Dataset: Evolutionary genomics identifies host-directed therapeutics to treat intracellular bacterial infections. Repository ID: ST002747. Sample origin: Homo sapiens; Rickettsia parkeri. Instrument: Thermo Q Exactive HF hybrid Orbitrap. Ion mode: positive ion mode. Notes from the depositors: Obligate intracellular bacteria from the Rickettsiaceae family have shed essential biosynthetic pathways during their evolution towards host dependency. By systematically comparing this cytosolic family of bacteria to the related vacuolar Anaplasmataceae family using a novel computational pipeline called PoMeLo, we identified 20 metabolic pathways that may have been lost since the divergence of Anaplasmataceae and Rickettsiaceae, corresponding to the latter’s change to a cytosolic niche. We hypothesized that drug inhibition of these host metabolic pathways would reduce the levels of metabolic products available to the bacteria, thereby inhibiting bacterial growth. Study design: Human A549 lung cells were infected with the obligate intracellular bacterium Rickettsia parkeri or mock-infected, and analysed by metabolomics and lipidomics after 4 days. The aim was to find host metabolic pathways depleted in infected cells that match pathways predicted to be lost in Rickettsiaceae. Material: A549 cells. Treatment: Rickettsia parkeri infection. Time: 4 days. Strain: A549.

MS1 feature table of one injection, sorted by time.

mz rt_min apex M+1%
787.6397 6.78 1.6e6 -
1486.1559 6.78 9.0e5 88
839.6719 6.78 8.0e5 -
858.7052 6.79 4.0e6 58
796.6631 6.79 1.2e6 77
1530.2210 6.80 3.2e6 101
1460.1424 6.80 3.0e6 92
916.6802 6.80 2.1e6 69
876.6854 6.80 1.9e6 62
799.6731 6.81 6.3e6 -
762.6366 6.81 9.4e6 44
828.6829 6.81 2.6e6 -
589.5552 6.81 1.8e6 52
1573.2634 6.81 1.1e6 -
1565.2349 6.81 9.6e5 96
1533.2294 6.81 8.8e5 -
768.5894 6.82 4.0e6 52
942.6970 6.82 1.6e6 65
1528.1739 6.82 8.2e5 -
1587.3147 6.83 3.1e6 113
813.3430 6.83 1.3e6 -
973.7402 6.83 1.6e6 -
813.3162 6.83 1.4e6 -
806.6073 6.84 3.3e6 55
814.0921 6.84 3.2e6 142
813.2410 6.84 2.5e6 -
1520.2471 6.84 1.0e6 -
1586.2863 6.84 8.6e5 -
480.3083 6.84 7.7e5 -
799.6047 6.85 8.0e6 -
686.5714 6.85 5.7e6 41
1546.2639 6.85 3.5e6 34
1517.2377 6.85 3.3e6 79
815.0035 6.85 3.0e6 53
812.3479 6.85 2.6e6 -
807.2401 6.85 1.5e6 -
1594.2724 6.85 1.2e6 67
813.2874 6.85 2.5e6 -
706.5755 6.85 2.4e6 40
1231.5146 6.85 1.8e6 -
1562.2995 6.85 8.8e5 -
812.2159 6.85 8.7e5 -
1547.2467 6.86 1.2e6 -
814.0540 6.86 1.1e6 -
720.5902 6.86 8.8e5 -
788.9263 6.86 8.2e5 -
780.5916 6.87 1.0e7 45
871.7355 6.87 3.1e6 50
880.6785 6.87 1.7e6 -
832.6554 6.87 8.8e5 -
972.7351 6.88 2.7e6 -
845.7193 6.88 1.3e6 56
1593.2662 6.88 1.2e6 -
848.6539 6.88 1.2e6 -
946.7205 6.88 9.9e5 -
1574.3314 6.89 3.2e6 104
1569.2656 6.89 2.2e6 118
1577.2987 6.89 1.5e6 -
851.6373 6.89 1.3e6 -
845.6124 6.89 7.7e5 -
786.6383 6.90 7.2e6 -
788.0824 6.90 1.0e6 -
482.4053 6.90 8.4e5 -
809.6513 6.90 7.1e6 45
646.5977 6.90 2.1e6 38
812.6156 6.90 1.6e6 -
632.5987 6.90 1.2e6 -
1280.8649 6.90 1.1e6 -
363.2894 6.90 1.0e6 -
611.5623 6.90 1.0e6 -
1279.8629 6.90 8.0e5 -
475.4151 6.91 8.9e6 36
419.3522 6.91 3.3e6 29
301.7893 6.91 2.8e6 -
531.4778 6.91 2.6e6 39
576.5359 6.91 1.9e6 -
641.5123 6.91 1.6e6 -
736.6449 6.91 8.7e5 -
733.5939 6.92 6.1e6 26
861.6831 6.92 1.7e6 -
618.5826 6.92 1.1e6 -
651.5530 6.92 1.0e6 59
812.6552 6.93 4.4e6 -
662.6065 6.93 2.4e6 52
644.5981 6.93 1.4e6 -
1573.2385 6.93 8.4e5 -
884.7212 6.93 7.8e5 -
874.7006 6.93 3.7e6 51
747.6102 6.93 9.5e5 -
569.4336 6.93 9.1e5 -
862.6836 6.95 1.0e6 -
838.6302 6.95 6.0e6 -
898.6537 6.95 1.2e6 -
1572.2340 6.95 9.6e5 -
1574.2445 6.95 7.9e5 -
672.6144 6.95 7.6e5 -
758.2221 6.96 7.9e5 -
864.6455 6.97 7.0e6 51
762.6373 6.97 5.6e6 -
945.7147 6.97 7.9e5 -
